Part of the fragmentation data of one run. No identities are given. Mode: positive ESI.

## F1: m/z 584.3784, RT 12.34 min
strong (>30%): 584.379
medium (5-30%): 139.134 278.286 362.186 418.249 419.254 474.315 475.317 530.376
weak (<5%): 244.080 306.126 412.260 419.319 463.412 518.463 531.362 547.471 548.479

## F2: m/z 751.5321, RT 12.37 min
strong (>30%): 309.279 310.281
medium (5-30%): 165.092 233.186 615.518 751.536
weak (<5%): 277.217 614.513

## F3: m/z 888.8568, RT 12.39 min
strong (>30%): 117.092 147.101 175.132 179.116 309.279 447.300 505.333 511.335 549.363 591.381 607.403 679.465 709.469 723.488 884.688 885.684 886.617 888.859

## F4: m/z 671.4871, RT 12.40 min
strong (>30%): 671.488
medium (5-30%): 110.073 142.937 333.164 517.461 535.368 541.459 567.441 585.449 586.453 602.508 603.508 615.334 616.341 668.548
weak (<5%): 186.128 469.373 669.479

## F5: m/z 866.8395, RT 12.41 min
strong (>30%): 866.841
medium (5-30%): 117.092 175.132 433.279 447.293 491.319 549.361 621.420 665.449 723.493 781.533 839.571 863.347 863.607 864.103 864.368 864.612 864.859

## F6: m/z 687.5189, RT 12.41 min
strong (>30%): 687.520
medium (5-30%): 124.087 685.437
weak (<5%): 123.094 125.084 283.262 285.268 319.151 349.269 433.258 460.798 541.459 542.455 601.444 602.465 684.560 685.556 685.698

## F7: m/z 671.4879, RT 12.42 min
strong (>30%): 671.487
medium (5-30%): 142.937 585.451 586.456
weak (<5%): 110.075 111.090 137.059 224.105 275.136 462.387 483.390 536.387 541.459 545.458 567.446 602.523 615.326 669.515

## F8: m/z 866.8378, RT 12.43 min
strong (>30%): 665.444 864.609 866.841
medium (5-30%): 115.074 117.092 233.176 491.322 563.375 593.383 605.395 621.416 651.430 679.460 709.472 737.506 795.538 839.566 864.350

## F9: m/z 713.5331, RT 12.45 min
strong (>30%): 713.534
weak (<5%): 124.087 150.105 151.087 219.155 309.276 310.282 311.302 373.235 431.774 447.273 482.312 489.322 511.350 511.837 563.378 665.442 709.579

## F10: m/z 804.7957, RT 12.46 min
strong (>30%): 801.586 802.589 804.804
medium (5-30%): 161.117 322.708 402.765 505.333 549.366 563.378 584.385 605.391 607.405 621.422 622.421 665.445 679.459 709.466 737.495

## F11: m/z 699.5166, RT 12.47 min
strong (>30%): 699.521
medium (5-30%): 143.091 409.269 419.280 505.334 563.374 627.915 695.478 696.486 697.496 697.557
weak (<5%): 233.175 316.211 460.797 550.374 695.523

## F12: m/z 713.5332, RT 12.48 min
strong (>30%): 713.534
weak (<5%): 266.177 309.281 310.283 311.288 709.585 710.577 711.575

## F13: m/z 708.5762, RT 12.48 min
strong (>30%): 309.279 708.577
medium (5-30%): 277.212 310.282 474.319
weak (<5%): 123.117 124.087

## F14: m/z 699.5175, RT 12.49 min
strong (>30%): 699.516
medium (5-30%): 186.120 277.175 409.328 424.271 433.279 491.315 547.359 547.407 549.362 563.369 569.877 575.368 696.488 696.587 697.447 697.495
weak (<5%): 111.093

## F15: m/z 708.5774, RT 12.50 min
strong (>30%): 309.279 708.576
medium (5-30%): 121.064 124.089 310.282 706.496

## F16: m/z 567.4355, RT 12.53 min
strong (>30%): 567.436
medium (5-30%): 264.270 532.504 550.516
weak (<5%): 133.105 226.948 252.270 278.284 279.284 286.309 519.461 533.514 551.519 565.491

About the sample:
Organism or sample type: Cyanobacteria
Mass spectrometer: maXis
Project: Cyanobacteria Plate 32 33 34
